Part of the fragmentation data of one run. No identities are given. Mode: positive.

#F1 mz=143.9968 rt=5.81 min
56.965 12
60.958 10
62.929 22
70.013 8
79.018 100
84.960 47
88.023 84
97.008 4
97.029 3
102.970 8
103.054 2
103.955 13
120.023 9
120.965 9
120.981 3
121.966 99
122.019 35
134.012 2

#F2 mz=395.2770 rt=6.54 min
55.895 6
80.948 9
83.927 6
87.866 7
196.845 8
395.277 100

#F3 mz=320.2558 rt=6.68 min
55.902 5
66.082 5
77.889 6
80.948 14
96.002 6
242.160 7
320.257 100

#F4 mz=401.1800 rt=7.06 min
80.948 8
146.064 10
172.891 8
174.116 9
176.044 8
177.959 8
260.126 10
343.221 100
344.224 9

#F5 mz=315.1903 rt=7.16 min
54.974 5
184.891 6
315.190 100

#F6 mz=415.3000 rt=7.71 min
62.068 4
90.977 5
119.086 9
157.901 5
376.318 100
377.322 51
378.327 11

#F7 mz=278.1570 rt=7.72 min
55.048 4
62.034 3
64.978 6
80.948 23
90.976 6
120.087 4
130.064 5
137.846 4
148.952 6
222.094 6
243.951 5
278.157 100

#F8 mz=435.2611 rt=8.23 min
50.030 4
80.948 10
158.995 5
173.011 9
174.989 8
189.005 10
191.020 6
309.151 9
311.167 12
312.168 7
313.166 6
327.160 11
329.177 100
330.181 44
331.178 25
347.187 52
348.193 24
349.188 21
354.194 6
399.283 41

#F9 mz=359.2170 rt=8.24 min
62.900 2
159.883 2
301.210 14
319.059 2
359.217 100

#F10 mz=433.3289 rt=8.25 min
243.749 4
265.983 4
270.846 4
307.134 6
309.150 16
311.168 23
327.162 8
328.180 6
329.177 100
347.187 48
433.327 45

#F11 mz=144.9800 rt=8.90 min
62.929 22
103.955 12
120.965 2
121.966 100
144.982 5

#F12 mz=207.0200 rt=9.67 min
115.964 100
116.972 5
133.975 39
156.991 3
165.991 6
184.001 11

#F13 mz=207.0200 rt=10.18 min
115.964 100
133.975 41
165.991 6
184.001 16

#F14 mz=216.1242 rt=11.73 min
53.975 2
86.007 2
93.045 2
107.060 2
134.071 15
148.087 18
151.940 2
174.103 4
175.098 11
189.114 2
216.126 100

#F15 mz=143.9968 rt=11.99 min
56.965 14
60.958 13
61.928 3
62.929 19
70.013 13
79.018 86
84.960 76
88.023 55
97.008 5
97.028 4
98.096 3
102.970 18
103.956 11
116.972 3
118.967 3
119.968 3
120.024 9
120.965 21
120.981 8
121.966 100
122.019 32
134.012 3

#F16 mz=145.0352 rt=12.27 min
62.929 5
84.960 14
97.008 8
102.970 4
103.956 3
104.009 2
121.966 27
122.019 100

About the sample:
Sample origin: Homo sapiens
Mass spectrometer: Q Exactive
This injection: material: blood plasma; clinical group: sleep deprivation; sampling clock time: 17:20; extract: methanol-water (4:1); time: Visit2; method: C18 positive mode Q Exactive
Dataset: ONR Primary - Human-Plasma
Accession: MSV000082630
